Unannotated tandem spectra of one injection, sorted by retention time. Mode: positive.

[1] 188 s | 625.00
- HIGH: 305.1575
- MID: 393.2473 503.2502 306.1623 120.0809
- LOW: 175.1183 319.1370 598.2753 251.0921 116.0705

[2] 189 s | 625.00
- HIGH: 305.1579
- MID: 393.2477 306.1621 503.2509 120.0810
- LOW: 175.1191 394.2513 116.0711

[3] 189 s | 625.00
- HIGH: 305.1577
- MID: 393.2475 306.1620 503.2503 120.0811
- LOW: 175.1189 116.0707 394.2508 121.0887 251.0924

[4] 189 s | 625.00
- HIGH: 305.1577 393.2477
- MID: 503.2508 120.0811 306.1626 175.1191
- LOW: 116.0706 121.0883 394.2503 122.0963

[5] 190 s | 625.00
- HIGH: 305.1580 393.2479 503.2513 120.0811
- MID: 175.1196 306.1635 116.0705 121.0887 394.2505 251.0922

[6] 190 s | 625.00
- HIGH: 393.2477 305.1579 503.2506 120.0812
- MID: 175.1190 394.2511 195.0665 121.0884 116.0704 251.0925

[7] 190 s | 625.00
- HIGH: 393.2490 70.0655 120.0812
- MID: 503.2523 116.0708 394.2512 121.0888 195.0667 77.0388 175.1193

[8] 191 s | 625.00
- HIGH: 393.2477 503.2512
- MID: 120.0810 394.2509 175.1189 195.0657 116.0705 121.0885 251.0923 221.0815

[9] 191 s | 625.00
- HIGH: 393.2480 503.2509 120.0811
- MID: 175.1189 221.0823 116.0705 394.2504 251.0918 195.0661 162.0383

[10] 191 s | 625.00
- HIGH: 393.2477 503.2504 120.0812 175.1190 225.0764 612.2652 116.0705 221.0817
- MID: 251.0919 162.0378

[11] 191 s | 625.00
- HIGH: 503.2509 120.0811 175.1194 393.2474 167.0618 225.0768 612.2664 116.0707 162.0380 251.0919

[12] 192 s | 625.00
- HIGH: 503.2508 167.0620 120.0810 175.1190 612.2664 225.0767 116.0698 162.0378 393.2473 251.0924

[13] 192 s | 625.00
- HIGH: 167.0614 503.2505 120.0811 175.1187 162.0376 251.0922 116.0709 140.0497
- MID: 177.0548 112.1125

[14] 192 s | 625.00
- HIGH: 167.0612 503.2503 120.0813 175.1191 162.0382 140.0497 251.0923
- MID: 116.0708 177.0551 183.0925

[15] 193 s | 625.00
- HIGH: 167.0612 503.2504 120.0813 162.0379 175.1194 140.0497
- MID: 251.0923 183.0930 177.0562 91.0547

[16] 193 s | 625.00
- HIGH: 167.0611 503.2511 175.1191 162.0379 120.0811 140.0495
- MID: 251.0926 177.0554 505.1819 91.0543

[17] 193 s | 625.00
- HIGH: 167.0611 503.2508 175.1193 140.0489 162.0381
- MID: 120.0814 251.0923 177.0553 505.1821 169.0778

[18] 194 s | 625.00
- HIGH: 167.0610 503.2509 140.0495
- MID: 177.0552 162.0378 175.1190 251.0928 505.1825 120.0809 122.0968

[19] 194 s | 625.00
- HIGH: 167.0608 503.2504 140.0496
- MID: 177.0551 162.0377 505.1828 175.1190 251.0929 122.0968 169.0782

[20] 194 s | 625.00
- HIGH: 167.0610 503.2505 140.0495
- MID: 162.0377 505.1826 177.0552 251.0938 175.1192 122.0966 169.0784

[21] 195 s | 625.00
- HIGH: 167.0611 503.2509 162.0376 140.0497 251.0942 505.1826
- MID: 175.1190 177.0555 169.0791 122.0968

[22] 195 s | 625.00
- HIGH: 167.0614 503.2505 162.0378 251.0945 505.1830 175.1192 140.0497 169.0799
- MID: 393.2462 177.0555

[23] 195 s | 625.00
- HIGH: 503.2504 162.0376 251.0942 167.0612 505.1822 175.1193 393.2466 169.0798 170.0824
- MID: 152.0691

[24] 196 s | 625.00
- HIGH: 162.0377 503.2506 251.0942 175.1189 505.1823 393.2466
- MID: 167.0616 169.0804 409.1118 504.2532

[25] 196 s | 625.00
- HIGH: 162.0376 503.2501 251.0937 175.1189
- MID: 393.2465 169.0797 505.1824 409.1115 91.0547 128.0515

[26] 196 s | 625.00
- HIGH: 162.0376 251.0936 503.2505
- MID: 175.1189 393.2464 169.0795 160.0761 128.0511 324.0914 117.0591

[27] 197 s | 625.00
- HIGH: 162.0376 251.0935 503.2505 393.2476
- MID: 175.1190 169.0797 160.0766 117.0593 207.0662 128.0509

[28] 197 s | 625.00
- HIGH: 251.0933 162.0377 393.2475
- MID: 503.2501 175.1186 169.0807 160.0763 207.0662 175.0397 117.0590

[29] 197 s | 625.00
- HIGH: 251.0933 393.2474 162.0378
- MID: 503.2509 175.1189 175.0395 207.0662 169.0823 160.0761 252.0963

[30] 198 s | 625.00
- HIGH: 251.0928 393.2471 162.0375
- MID: 503.2504 175.1185 207.0658 117.0585 175.0396 409.1108 169.0825

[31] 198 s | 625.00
- HIGH: 251.0930 393.2473 162.0378 175.1188 503.2500
- MID: 117.0583 207.0664 409.1115 128.0518 175.0397

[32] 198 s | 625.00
- HIGH: 162.0377 175.1192 251.0930 503.2510 393.2464 117.0587
- MID: 409.1115 128.0514 91.0545 207.0659

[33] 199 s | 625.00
- HIGH: 162.0378 175.1189 503.2504
- MID: 409.1111 117.0588 349.1828 426.1743 128.0518 251.0924 91.0543

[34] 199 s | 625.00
- HIGH: 162.0377 175.1193 503.2505 409.1115 349.1833
- MID: 426.1741 117.0590 128.0516 91.0543 207.0664

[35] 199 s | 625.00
- HIGH: 162.0376 409.1113 175.1189 349.1834 503.2501
- MID: 426.1743 117.0587 128.0517 204.9811 91.0542

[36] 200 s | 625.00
- HIGH: 162.0377 349.1836 409.1114 503.2503 175.1190
- MID: 426.1740 117.0584 128.0511 204.9809 207.0662

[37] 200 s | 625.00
- HIGH: 162.0378 349.1838 409.1114
- MID: 117.0583 503.2508 426.1750 175.1190 128.0514 207.0661 474.1776

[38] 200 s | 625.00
- HIGH: 162.0376 349.1836
- MID: 117.0581 409.1111 128.0510 503.2507 426.1743 175.1190 160.0764 129.0576

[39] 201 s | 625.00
- HIGH: 162.0376 349.1838
- MID: 117.0581 128.0508 503.2508 409.1116 118.0651 175.1192 474.1779 129.0578

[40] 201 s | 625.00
- HIGH: 162.0375 349.1833
- MID: 503.2500 117.0580 128.0507 474.1774 410.1795 163.0415 175.1187 350.1869

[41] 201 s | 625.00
- HIGH: 349.1834 162.0376
- MID: 503.2503 474.1774 410.1792 128.0508 117.0584 350.1869 175.1187 163.0408

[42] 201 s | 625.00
- HIGH: 349.1835 162.0376
- MID: 503.2506 474.1773 410.1794 350.1877 175.1188 128.0508 426.1736 207.0663

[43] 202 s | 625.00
- HIGH: 349.1837
- MID: 503.2503 162.0377 474.1771 350.1871 426.1742 410.1794 175.1188 504.2534 409.1106

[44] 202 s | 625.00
- HIGH: 349.1835 503.2500
- MID: 350.1874 426.1738 175.1192 474.1775 162.0376 504.2532 363.1631 410.1798

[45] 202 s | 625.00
- HIGH: 349.1838 503.2503
- MID: 426.1745 350.1873 175.1190 504.2538 363.1636 409.1106
- LOW: 199.0994 207.0660

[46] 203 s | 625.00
- HIGH: 349.1834 503.2501
- MID: 350.1875 426.1739 409.1108 175.1188 504.2531 199.0995 363.1632
- LOW: 207.0654

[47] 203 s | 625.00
- HIGH: 349.1837 503.2508
- MID: 409.1110 350.1876 426.1738 207.0657 504.2535 175.1187 199.0993 363.1634

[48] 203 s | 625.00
- HIGH: 349.1834 503.2499
- MID: 409.1104 350.1866 207.0657 504.2524 199.0986 175.1186 363.1621 91.0544

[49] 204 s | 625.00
- HIGH: 349.1834 503.2501
- MID: 409.1104 504.2533 350.1869 363.1626 207.0655 199.0992 198.0919 175.1185

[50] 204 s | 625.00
- HIGH: 349.1833 503.2499
- MID: 504.2534 350.1870 363.1629 409.1102 306.1680
- LOW: 207.0659 199.0987 175.1186

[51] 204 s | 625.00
- HIGH: 349.1837 503.2502
- MID: 504.2531 350.1872 363.1628
- LOW: 306.1687 177.0553 133.0861 365.1574 409.1111

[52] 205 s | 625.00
- HIGH: 349.1834 503.2499
- MID: 350.1872 504.2533
- LOW: 306.1685 363.1629 133.0865 175.1188 365.1569 89.0600

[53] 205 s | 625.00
- HIGH: 349.1833 503.2502
- MID: 350.1874 504.2531
- LOW: 175.1184 306.1679 133.0871 365.1566

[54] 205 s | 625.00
- HIGH: 349.1837 503.2505
- MID: 350.1872 504.2535 175.1190
- LOW: 394.2308 255.0849 191.0816 207.0658 201.0498

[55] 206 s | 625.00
- HIGH: 349.1833 503.2503
- MID: 175.1191 394.2306 504.2525 350.1868 255.0839 191.0820 207.0662 265.1075

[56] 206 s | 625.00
- HIGH: 503.2505 349.1837 175.1190 394.2307
- MID: 191.0816 504.2538 265.1064 108.0811 207.0661 439.2184

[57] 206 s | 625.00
- HIGH: 503.2499
- MID: 175.1184 394.2304 191.0811 504.2527 221.0815 347.1212 207.0665 265.1070 108.0807

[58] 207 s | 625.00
- HIGH: 503.2502
- MID: 191.0817 504.2536 347.1218 175.1187 394.2308 221.0814 207.0667 265.1063 439.2181

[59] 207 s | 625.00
- HIGH: 503.2502 191.0818
- MID: 504.2539 347.1215 394.2310 175.1187 221.0815 265.1061 207.0660 439.2180

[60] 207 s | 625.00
- HIGH: 503.2498 191.0816 394.2313
- MID: 175.1187 504.2528 347.1216 207.0656 265.1064 149.0237 439.2181

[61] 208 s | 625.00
- HIGH: 503.2502 394.2310 175.1189 207.0661 265.1059
- MID: 439.2191 191.0816 504.2538 392.2143 149.0239

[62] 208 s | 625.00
- HIGH: 503.2498 394.2309 265.1060 175.1190 439.2187 207.0662
- MID: 108.0813 120.0809 195.0660 149.0233

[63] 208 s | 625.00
- HIGH: 394.2310 503.2500 265.1053 439.2192 195.0665 175.1188 207.0661 108.0814 506.3315 229.1190

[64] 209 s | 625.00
- HIGH: 503.2504 394.2310 265.1047 195.0656 439.2193 175.1188 436.2237 108.0811 207.0659 287.1110

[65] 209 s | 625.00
- HIGH: 503.2502 394.2310 265.1034
- MID: 504.2531 436.2239 195.0658 177.0552 108.0812 175.1189 439.2193

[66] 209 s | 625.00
- HIGH: 503.2502 394.2318
- MID: 504.2534 177.0550 265.1023 436.2236 287.1109 175.1187 108.0810 506.3318

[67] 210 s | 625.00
- HIGH: 503.2506 394.2312
- MID: 504.2532 177.0552 287.1109 175.1191 108.0810 506.3319 120.0811 96.0452

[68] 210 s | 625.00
- HIGH: 503.2502 394.2314
- MID: 504.2532 287.1107 177.0547 175.1187 506.3309 395.2344 108.0813 120.0810

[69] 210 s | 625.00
- HIGH: 394.2318 503.2506
- MID: 287.1105 175.1194 506.3318 395.2348 229.1192 504.2539 207.0663 108.0813

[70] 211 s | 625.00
- HIGH: 394.2314 503.2502 287.1107
- MID: 175.1190 506.3312 229.1183 207.0665 395.2347 433.2036 517.2664

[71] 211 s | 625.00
- HIGH: 394.2314 287.1106 175.1189 517.2663
- MID: 506.3313 229.1189 503.2498 207.0662 91.0547 433.2052

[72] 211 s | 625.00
- HIGH: 394.2310 287.1105 506.3308 175.1186 517.2652 229.1189
- MID: 503.2495 207.0658 91.0549 149.0237

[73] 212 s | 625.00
- HIGH: 394.2317 287.1109 175.1190 229.1193 503.2502 506.3309
- MID: 517.2661 207.0656 91.0546 433.2058

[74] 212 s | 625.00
- HIGH: 394.2314 287.1109 229.1189 175.1188 506.3312 503.2496
- MID: 433.2043 91.0545 207.0662 409.1843

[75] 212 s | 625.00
- HIGH: 394.2314 287.1107 229.1189 506.3312 175.1189
- MID: 433.2043 503.2503 538.3224 91.0547 395.2346

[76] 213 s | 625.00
- HIGH: 394.2315 287.1108 229.1190 506.3318 175.1189
- MID: 433.2049 395.2350 538.3246 91.0544 207.0658

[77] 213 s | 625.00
- HIGH: 394.2306
- MID: 287.1107 229.1185 506.3309 395.2344 175.1183 538.3226 409.1832 393.2079 433.2033

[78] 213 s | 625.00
- HIGH: 394.2304 229.1186
- MID: 506.3307 287.1101 393.2094 395.2339 538.3238 175.1187 409.1839 407.1891

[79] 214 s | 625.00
- HIGH: 394.2300 229.1184 393.2090 506.3306
- MID: 538.3232 409.1837 287.1102 395.2332 175.1185 407.1888

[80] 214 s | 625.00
- HIGH: 394.2292 393.2097 229.1184 506.3310 538.3236
- MID: 409.1833 407.1889 175.1192 395.2321 91.0544

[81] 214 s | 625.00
- HIGH: 393.2094 394.2270 229.1187 506.3310
- MID: 538.3227 409.1833 195.0658 589.2390 407.1886 175.1187

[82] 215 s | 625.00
- HIGH: 393.2092 394.2263 229.1185 506.3313
- MID: 195.0658 538.3232 589.2397 409.1830 407.1881 175.1184

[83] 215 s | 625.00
- HIGH: 393.2091 394.2259 506.3307
- MID: 229.1186 195.0656 538.3232 589.2388 175.1186 407.1882 409.1833

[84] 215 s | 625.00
- HIGH: 393.2092 394.2264 506.3307
- MID: 229.1185 395.2299 538.3229 175.1184 507.3335 407.1884 195.0654

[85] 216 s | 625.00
- HIGH: 393.2094 394.2268 506.3313
- MID: 229.1184 507.3336 395.2292 175.1189 471.3539
- LOW: 407.1889 195.0658

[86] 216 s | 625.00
- HIGH: 393.2095 394.2257 506.3312
- MID: 507.3340 229.1186 195.0654 175.1188 395.2296
- LOW: 589.2400 407.1895

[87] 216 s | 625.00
- HIGH: 393.2087 394.2234
- MID: 506.3306 195.0657
- LOW: 175.1188 507.3336 589.2379 407.1888 395.2264 229.1184

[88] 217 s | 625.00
- HIGH: 393.2091
- MID: 394.2212 506.3307
- LOW: 175.1179 507.3339 407.1888 195.0657 409.1835 91.0542 589.2391

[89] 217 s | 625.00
- HIGH: 393.2091 506.3309
- MID: 394.2214 507.3340 175.1187
- LOW: 407.1881 91.0544 133.0870 409.1825 395.2246

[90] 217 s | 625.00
- HIGH: 393.2088 506.3309 394.2228
- MID: 507.3336
- LOW: 175.1184 91.0540 407.1890 395.2252 409.1829 120.0810

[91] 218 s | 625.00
- HIGH: 393.2093 394.2250
- MID: 506.3311
- LOW: 395.2283 507.3345 407.1882 184.0735 175.1181 409.1825 133.0862

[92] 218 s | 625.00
- HIGH: 393.2095 394.2241
- MID: 506.3312 407.1890
- LOW: 395.2275 184.0742 133.0867 409.1837 175.1185 91.0547

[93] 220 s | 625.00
- HIGH: 393.2094
- MID: 394.2161 506.3313 175.1188 149.0240
- LOW: 450.1375 91.0544 516.1484 207.0664 498.2807

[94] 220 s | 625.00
- HIGH: 393.2096 506.3310 516.1481
- MID: 175.1187 394.2155 149.0237 498.2812 91.0543 533.2610 450.1370

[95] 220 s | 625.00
- HIGH: 516.1475 506.3310 393.2083 175.1185 91.0544 498.2799 149.0235 266.0664 533.2602 122.0241

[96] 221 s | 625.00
- HIGH: 506.3313 516.1483 175.1191 498.2807 439.1581 91.0544 149.0237 533.2599
- MID: 266.0669 207.0661

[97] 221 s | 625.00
- HIGH: 506.3302 439.1573 498.2800 175.1186 516.1482 149.0233 91.0544 533.2602
- MID: 120.0813 207.0657

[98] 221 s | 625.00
- HIGH: 506.3312 149.0237 498.2805 439.1577 175.1186
- MID: 533.2603 91.0544 493.2995 507.3333 289.1622

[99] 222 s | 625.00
- HIGH: 506.3316
- MID: 149.0238 533.2614 507.3343 498.2808 175.1183 493.2996 289.1621 91.0541 207.0667

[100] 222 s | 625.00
- HIGH: 506.3316 533.2606
- MID: 507.3345 149.0236 175.1186 498.2817 289.1631 91.0546 493.2999 534.2634

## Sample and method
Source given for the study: cover crops
Sample: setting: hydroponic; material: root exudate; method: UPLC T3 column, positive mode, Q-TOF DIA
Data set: CoverCrop RootExudates LCMS/MS DIA
